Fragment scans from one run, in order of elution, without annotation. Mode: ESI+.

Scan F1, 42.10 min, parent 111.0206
x: [97.0101, 88.0049, 106.0152, 111.0209, 78.9951, 69.0708, 78.9997, 55.0553]
int: [100, 46, 20, 14, 9, 7, 3, 2]

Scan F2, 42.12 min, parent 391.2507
x: [149.0233, 148.9905, 167.0010, 71.0864, 57.0708, 167.0338, 130.9797, 88.9698, 57.0685]
int: [100, 34, 22, 17, 16, 9, 5, 3, 2]

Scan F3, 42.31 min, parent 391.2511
x: [149.0233, 148.9904, 167.0010, 71.0864, 57.0708, 167.0340, 130.9801, 85.1021]
int: [100, 29, 23, 21, 15, 8, 5, 3]

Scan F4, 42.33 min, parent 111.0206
x: [97.0100, 88.0049, 106.0152, 111.0209, 78.9954, 69.0708, 55.0552]
int: [100, 40, 21, 14, 8, 4, 2]

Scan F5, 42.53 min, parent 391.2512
x: [149.0234, 148.9908, 71.0863, 57.0709, 167.0009, 167.0341, 88.9698, 89.0607, 85.1019, 170.8051, 85.0654]
int: [100, 25, 17, 17, 17, 10, 4, 4, 3, 2, 2]

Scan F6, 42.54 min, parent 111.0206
x: [97.0101, 88.0049, 106.0151, 111.0210, 78.9952, 69.0708]
int: [100, 46, 20, 19, 10, 7]

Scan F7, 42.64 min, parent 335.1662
x: [335.1667, 333.1514, 149.0233, 331.1361, 75.9266, 255.0692, 170.8786, 311.3008, 109.1012, 71.0864, 92.1214, 81.0708, 237.0571, 56.9933]
int: [100, 41, 13, 13, 7, 7, 6, 6, 6, 5, 5, 5, 5, 4]

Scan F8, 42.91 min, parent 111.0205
x: [97.0100, 88.0049, 106.0152, 111.0209, 78.9952, 69.0708, 55.0552, 78.9994]
int: [100, 43, 22, 14, 10, 6, 2, 2]

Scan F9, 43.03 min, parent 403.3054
x: [171.1378, 57.0709, 73.0292, 92.0087, 89.0604, 384.3126, 334.2652, 381.3037, 97.0365, 173.8513, 378.1767, 352.8832]
int: [100, 22, 5, 4, 3, 3, 2, 2, 2, 2, 2, 2]

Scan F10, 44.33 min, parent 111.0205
x: [97.0101, 88.0049, 106.0152, 111.0210, 78.9951, 78.9995, 57.9358, 69.0707]
int: [100, 40, 26, 14, 10, 3, 3, 3]

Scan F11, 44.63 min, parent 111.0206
x: [97.0100, 88.0049, 106.0152, 111.0210, 78.9951, 69.0707]
int: [100, 43, 19, 11, 6, 4]

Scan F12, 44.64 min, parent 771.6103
x: [325.2711, 469.3280, 92.0092, 325.3069, 92.0145, 170.8047, 683.4781, 236.8090, 396.9218, 475.8902, 180.7993, 74.9294, 130.9809, 552.8681, 75.9240, 98.1280]
int: [100, 13, 12, 8, 7, 6, 6, 5, 5, 5, 5, 5, 5, 5, 4, 4]

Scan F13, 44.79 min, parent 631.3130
x: [631.3143, 225.0917, 194.1284, 83.0110, 92.0113, 209.1148, 367.1882, 240.1145, 133.9857, 310.2618, 448.8437, 578.0331, 594.4302, 416.4075, 245.1921]
int: [100, 29, 20, 17, 12, 11, 9, 8, 6, 6, 6, 6, 6, 6, 6]

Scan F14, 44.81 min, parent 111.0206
x: [97.0100, 88.0048, 106.0152, 111.0209, 78.9950, 78.9996]
int: [100, 27, 23, 11, 6, 2]

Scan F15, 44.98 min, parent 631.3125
x: [631.3129, 225.0919, 83.0111, 194.1283, 285.1123, 165.0888, 209.1157, 92.0126, 179.1045, 240.1161, 151.1097, 367.1912, 181.8975]
int: [100, 22, 12, 12, 8, 7, 5, 5, 5, 4, 3, 3, 3]

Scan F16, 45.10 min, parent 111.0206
x: [97.0101, 88.0049, 106.0153, 111.0210, 78.9951]
int: [100, 46, 18, 6, 5]

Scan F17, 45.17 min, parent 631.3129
x: [631.3127, 225.0919, 83.0113, 194.1281, 209.1158, 367.1917, 285.1137, 179.1043, 92.0112, 519.1855, 165.0888, 339.1607, 240.1161, 337.2200, 510.8904, 396.7888, 419.1588, 92.0912]
int: [100, 33, 18, 12, 9, 9, 9, 9, 7, 6, 6, 4, 4, 4, 4, 4, 3, 3]

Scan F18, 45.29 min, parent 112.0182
x: [98.0078, 107.0128, 89.0025, 97.0101, 88.9530, 88.0050, 75.9243, 79.9977]
int: [100, 29, 28, 8, 4, 3, 2, 2]

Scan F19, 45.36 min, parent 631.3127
x: [631.3129, 225.0918, 194.1280, 83.0111, 285.1138, 179.1044, 209.1149, 165.0889, 367.1918, 240.1159, 151.0731, 151.1098, 519.1888, 284.1056, 339.1621, 137.0575, 92.0106, 193.1203]
int: [100, 36, 19, 17, 12, 10, 9, 8, 7, 5, 4, 4, 4, 4, 3, 3, 3, 2]

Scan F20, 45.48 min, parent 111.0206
x: [98.0077, 89.0026, 107.0131, 97.0104, 92.0143, 92.0093, 89.9679, 89.9177]
int: [100, 41, 25, 7, 6, 4, 4, 4]

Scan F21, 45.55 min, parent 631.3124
x: [631.3129, 225.0917, 83.0111, 194.1275, 285.1122, 179.1042, 367.1901, 209.1146, 165.0890, 519.1873, 240.1154, 151.1098, 284.1057, 137.0576, 339.1614, 151.0732, 243.1027, 92.0125]
int: [100, 26, 12, 12, 7, 6, 6, 6, 6, 4, 4, 3, 3, 3, 3, 2, 2, 2]

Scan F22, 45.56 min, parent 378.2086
x: [355.1930, 335.1661, 337.1823, 89.0603, 333.1516, 353.1770, 151.0968, 255.0676, 57.0708, 71.0864, 108.9587, 90.9483, 72.9380, 179.0513, 351.1594, 85.1021, 108.9864, 88.9687]
int: [100, 38, 34, 11, 10, 10, 8, 6, 6, 5, 3, 3, 3, 3, 3, 3, 3, 3]

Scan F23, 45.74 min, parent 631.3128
x: [631.3126, 225.0919, 194.1279, 83.0111, 179.1037, 285.1144, 209.1144, 367.1929, 165.0891, 240.1164, 519.1884, 151.0733, 92.0108, 339.1601, 151.1097, 137.0583, 475.7413, 620.4205]
int: [100, 27, 12, 11, 6, 6, 6, 5, 4, 3, 3, 3, 2, 2, 2, 2, 2, 2]

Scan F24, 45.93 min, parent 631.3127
x: [631.3129, 225.0919, 83.0112, 194.1280, 179.1042, 209.1149, 285.1115, 165.0893, 240.1155, 339.1614, 367.1919, 519.1878, 151.0736, 137.0579, 284.1046, 396.2312, 377.1413, 565.1135]
int: [100, 28, 15, 10, 10, 9, 8, 5, 4, 4, 3, 3, 2, 2, 2, 2, 2, 2]

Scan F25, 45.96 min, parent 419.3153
x: [71.0864, 149.0234, 57.0709, 85.1020, 395.8614, 282.8499, 220.1693, 334.1409]
int: [100, 89, 65, 43, 5, 5, 4, 4]

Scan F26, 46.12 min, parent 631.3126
x: [631.3131, 225.0920, 83.0111, 194.1279, 179.1040, 285.1138, 165.0892, 367.1923, 209.1158, 151.1098, 240.1153, 92.0091, 151.0726, 339.1570, 284.1063, 92.0138, 586.4704, 68.8950]
int: [100, 31, 18, 14, 10, 8, 8, 7, 7, 4, 3, 3, 3, 3, 3, 2, 2, 2]

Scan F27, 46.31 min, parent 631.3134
x: [631.3120, 225.0922, 83.0111, 209.1150, 194.1286, 179.1043, 367.1912]
int: [100, 22, 15, 11, 9, 9, 8]

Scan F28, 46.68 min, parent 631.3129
x: [631.3137, 225.0926, 194.1283, 83.0111, 519.1887, 367.1923, 165.0892, 209.1150, 151.1095, 170.8744, 423.8770, 505.5016, 332.7616, 296.0853]
int: [100, 31, 20, 15, 9, 9, 8, 7, 7, 6, 6, 5, 5, 5]

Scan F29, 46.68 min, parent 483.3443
x: [483.3433, 92.0096, 321.1291, 134.9388, 76.0303, 81.9797]
int: [100, 10, 5, 5, 4, 4]

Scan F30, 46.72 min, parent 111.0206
x: [97.0101, 88.0049, 106.0153, 111.0210, 87.0047, 78.9951, 92.0116, 69.0707]
int: [100, 39, 20, 12, 6, 5, 5, 2]

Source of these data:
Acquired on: Q Exactive
Study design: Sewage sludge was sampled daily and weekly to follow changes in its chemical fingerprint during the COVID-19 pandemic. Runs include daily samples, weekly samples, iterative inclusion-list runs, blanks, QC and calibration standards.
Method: iterative inclusion list acquisition
Material: sewage sludge
Data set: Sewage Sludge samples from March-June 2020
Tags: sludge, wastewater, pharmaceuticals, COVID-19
